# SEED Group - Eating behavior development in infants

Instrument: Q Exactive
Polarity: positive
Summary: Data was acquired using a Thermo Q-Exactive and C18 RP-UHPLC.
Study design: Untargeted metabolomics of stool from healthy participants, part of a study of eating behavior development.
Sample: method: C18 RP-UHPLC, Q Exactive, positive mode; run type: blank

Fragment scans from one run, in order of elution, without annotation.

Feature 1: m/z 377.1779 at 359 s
• 377.1774 100%
• 363.3785 2%
• 227.1999 15%
• 138.8361 1%
• 90.9765 3%
• 66.0379 2%

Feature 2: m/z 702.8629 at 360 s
• 430.9119 2%
• 362.9262 12%
• 294.9381 4%
• 226.9515 100%
• 184.0731 4%
• 158.9641 58%
• 90.9766 53%

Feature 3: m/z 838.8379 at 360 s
• 430.9135 10%
• 362.9263 17%
• 294.9383 4%
• 226.9515 100%
• 158.9641 51%
• 90.9766 43%

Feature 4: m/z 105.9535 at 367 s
• 88.0759 4%
• 70.0655 5%
• 64.9552 4%
• 64.9276 100%
• 64.0162 17%
• 60.0448 2%

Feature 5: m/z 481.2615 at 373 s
• 481.2622 100%
• 396.0932 5%
• 340.2935 7%
• 339.2897 19%
• 273.7723 5%
• 227.2006 21%
• 199.1690 31%
• 154.0575 5%
• 142.1677 5%
• 84.0813 5%
• 54.0443 5%

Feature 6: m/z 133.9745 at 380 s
• 121.9567 7%
• 119.9572 22%
• 117.9595 10%
• 115.9641 6%
• 113.9637 7%
• 101.0112 13%
• 100.0058 15%
• 99.0060 48%
• 98.0073 15%
• 91.0005 30%
• 90.0007 100%
• 89.0020 31%
• 84.9598 17%
• 74.9378 6%

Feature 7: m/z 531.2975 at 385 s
• 380.8963 16%
• 362.8845 31%
• 344.8763 8%
• 301.8136 4%
• 250.9383 55%
• 232.9281 100%
• 214.9173 24%
• 204.9327 5%
• 185.9183 4%
• 158.9281 4%
• 92.0846 4%
• 89.0601 4%
• 84.9598 9%
• 73.0287 5%

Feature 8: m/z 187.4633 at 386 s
• 163.9644 11%
• 146.0809 5%
• 145.1335 5%
• 143.9968 38%
• 135.9704 5%
• 134.9622 13%
• 125.9862 22%
• 120.9813 11%
• 119.9752 35%
• 118.9674 22%
• 117.9595 12%
• 116.9517 18%
• 102.9702 20%
• 84.9598 100%

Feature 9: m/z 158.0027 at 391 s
• 146.9612 3%
• 128.9506 5%
• 125.0024 100%
• 115.9639 2%
• 112.1120 7%
• 111.9682 2%
• 106.9919 44%
• 97.0075 44%
• 86.0964 3%
• 84.9597 5%
• 78.9971 8%
• 56.9652 3%
• 55.9348 5%

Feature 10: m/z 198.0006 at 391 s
• 198.0008 36%
• 184.9608 6%
• 179.9903 4%
• 176.0132 9%
• 175.9555 8%
• 174.9849 100%
• 158.0028 17%
• 156.9743 8%
• 125.0025 36%
• 113.9639 4%
• 106.9919 16%
• 102.9703 4%
• 97.0076 5%
• 84.9597 21%

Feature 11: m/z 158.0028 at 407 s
• 153.9559 7%
• 146.9613 13%
• 135.9453 9%
• 129.9789 4%
• 128.9507 18%
• 125.9609 5%
• 125.0025 100%
• 112.1120 8%
• 111.9683 9%
• 106.9919 42%
• 97.0076 43%
• 88.9684 4%
• 78.9971 8%
• 55.9349 16%

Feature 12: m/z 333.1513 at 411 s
• 333.1515 100%
• 322.3572 2%
• 317.3723 3%
• 314.8777 3%
• 302.8588 4%
• 294.8725 4%
• 264.9608 3%
• 227.2007 28%
• 176.8319 2%
• 149.0596 8%
• 146.9327 2%
• 135.0030 14%
• 102.9695 2%
• 84.9597 9%

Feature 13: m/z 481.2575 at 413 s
• 481.2618 100%
• 374.0793 8%
• 282.9033 12%
• 227.2007 12%
• 199.1694 25%
• 125.8527 6%
• 118.9459 7%
• 90.9766 26%

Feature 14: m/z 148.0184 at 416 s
• 148.0183 16%
• 130.9664 16%
• 130.0080 9%
• 125.9609 15%
• 123.9644 100%
• 121.9661 9%
• 120.0236 11%
• 107.9504 13%
• 106.9631 12%
• 105.9538 9%
• 97.0076 26%
• 88.9526 54%
• 84.9598 20%
• 64.9276 20%

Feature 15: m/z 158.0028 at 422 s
• 158.0027 2%
• 153.9558 2%
• 146.9612 4%
• 135.9452 4%
• 128.9506 9%
• 125.0024 100%
• 111.9682 2%
• 106.9918 54%
• 97.0075 42%
• 78.9971 13%
• 55.9348 8%

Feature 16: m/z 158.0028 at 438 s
• 153.9559 3%
• 146.9612 6%
• 135.9452 5%
• 128.9506 11%
• 125.9609 2%
• 125.0024 100%
• 111.9682 2%
• 106.9919 46%
• 97.0075 42%
• 90.9476 2%
• 88.9684 2%
• 78.9971 10%
• 55.9348 9%

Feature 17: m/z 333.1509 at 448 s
• 333.1515 100%
• 328.3862 3%
• 322.9267 3%
• 321.3871 3%
• 319.3823 12%
• 314.8769 3%
• 311.9002 4%
• 310.8802 3%
• 310.3761 10%
• 227.2003 44%
• 220.9053 3%
• 149.0598 5%
• 135.0029 19%
• 84.9596 9%

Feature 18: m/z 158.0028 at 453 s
• 153.9558 4%
• 146.9612 6%
• 135.9453 5%
• 128.9506 10%
• 125.9609 2%
• 125.0025 100%
• 111.9683 2%
• 106.9919 47%
• 97.0076 44%
• 90.9476 2%
• 88.9684 2%
• 78.9971 10%
• 55.9348 10%

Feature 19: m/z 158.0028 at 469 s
• 153.9559 3%
• 146.9613 6%
• 135.9453 5%
• 128.9506 10%
• 125.9609 2%
• 125.0025 100%
• 106.9919 47%
• 97.0076 43%
• 90.9477 2%
• 88.9684 2%
• 78.9971 10%
• 55.9349 10%

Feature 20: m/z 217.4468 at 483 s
• 203.9334 4%
• 200.9462 17%
• 200.1643 9%
• 200.1280 100%
• 199.9966 5%
• 194.9433 40%
• 191.9413 33%
• 190.0862 8%
• 182.9361 12%
• 172.0756 4%
• 149.0120 5%
• 102.9702 9%
• 84.9597 48%
• 56.9653 5%

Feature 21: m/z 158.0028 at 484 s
• 153.9559 3%
• 146.9612 6%
• 135.9453 4%
• 128.9506 9%
• 125.0025 100%
• 106.9919 45%
• 97.0076 43%
• 78.9972 9%
• 55.9348 8%

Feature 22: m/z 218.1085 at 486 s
• 218.1083 40%
• 200.9465 19%
• 200.9259 11%
• 200.1280 100%
• 194.9435 44%
• 192.9402 8%
• 191.9411 26%
• 190.0854 7%
• 182.9358 11%
• 180.9308 12%
• 172.9523 6%
• 149.0118 7%
• 88.9525 7%
• 84.9598 37%

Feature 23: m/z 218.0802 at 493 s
• 218.0809 30%
• 200.9466 23%
• 200.9259 9%
• 200.1649 9%
• 200.1281 100%
• 199.9967 5%
• 194.9435 41%
• 192.9404 6%
• 191.9411 28%
• 182.9364 9%
• 180.9316 7%
• 149.0119 9%
• 102.9700 6%
• 84.9598 38%

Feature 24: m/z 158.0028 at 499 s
• 153.9558 3%
• 146.9612 6%
• 135.9453 4%
• 128.9506 8%
• 125.0024 100%
• 106.9919 45%
• 97.0075 43%
• 78.9971 9%
• 55.9348 7%

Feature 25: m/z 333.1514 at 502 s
• 333.1518 100%
• 330.8939 3%
• 326.3770 3%
• 322.9223 3%
• 320.8873 5%
• 319.3835 5%
• 317.3714 4%
• 316.0092 3%
• 310.3749 18%
• 302.8957 3%
• 227.2004 46%
• 135.0026 26%
• 118.9467 2%
• 84.9599 9%

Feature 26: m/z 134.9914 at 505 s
• 133.0172 3%
• 128.0192 3%
• 125.9861 4%
• 120.9808 11%
• 113.9636 5%
• 111.0202 10%
• 102.9702 23%
• 102.0149 5%
• 97.0227 6%
• 97.0077 8%
• 92.9496 4%
• 90.0149 3%
• 84.9598 100%
• 56.9652 18%

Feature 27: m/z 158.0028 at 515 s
• 153.9558 2%
• 146.9612 5%
• 135.9453 4%
• 128.9506 7%
• 125.9609 2%
• 125.0024 100%
• 106.9919 44%
• 97.0075 44%
• 78.9971 9%
• 55.9348 6%

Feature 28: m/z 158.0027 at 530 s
• 153.9558 2%
• 146.9612 4%
• 135.9453 3%
• 128.9506 7%
• 125.0024 100%
• 106.9919 45%
• 97.0075 43%
• 78.9971 8%
• 55.9348 7%

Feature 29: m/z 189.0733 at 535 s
• 184.9606 28%
• 176.9550 3%
• 175.9552 47%
• 170.9628 11%
• 167.9773 3%
• 166.9499 11%
• 163.0276 5%
• 161.9579 24%
• 152.9531 4%
• 121.9660 11%
• 120.9807 8%
• 102.9702 23%
• 84.9597 100%
• 56.9652 7%

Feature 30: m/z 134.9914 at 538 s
• 133.0172 3%
• 128.0193 3%
• 125.9863 3%
• 120.9808 10%
• 120.0256 3%
• 113.9638 3%
• 111.0203 8%
• 102.9703 22%
• 102.0151 5%
• 97.0228 5%
• 97.0077 7%
• 92.9496 3%
• 84.9598 100%
• 56.9653 16%

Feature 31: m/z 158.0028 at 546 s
• 153.9560 2%
• 146.9613 4%
• 135.9453 3%
• 128.9506 6%
• 125.0025 100%
• 106.9919 46%
• 97.0076 45%
• 78.9971 9%
• 55.9348 6%

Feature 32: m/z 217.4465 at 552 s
• 200.9462 24%
• 200.1648 5%
• 200.1280 100%
• 199.9973 6%
• 194.9434 36%
• 191.9412 36%
• 190.0862 5%
• 182.9363 10%
• 176.0703 4%
• 149.0121 4%
• 120.9807 4%
• 102.9701 9%
• 84.9597 43%
• 56.9652 4%

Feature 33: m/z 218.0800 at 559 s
• 218.0809 28%
• 200.9464 26%
• 200.9257 11%
• 200.1650 6%
• 200.1279 100%
• 194.9435 36%
• 192.9397 7%
• 191.9412 34%
• 190.0862 8%
• 182.9361 11%
• 180.9315 8%
• 149.0120 6%
• 102.9702 9%
• 84.9598 38%

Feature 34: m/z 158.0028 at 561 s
• 146.9612 4%
• 135.9453 3%
• 128.9506 6%
• 125.0025 100%
• 106.9919 45%
• 97.0076 44%
• 78.9971 9%
• 55.9348 5%
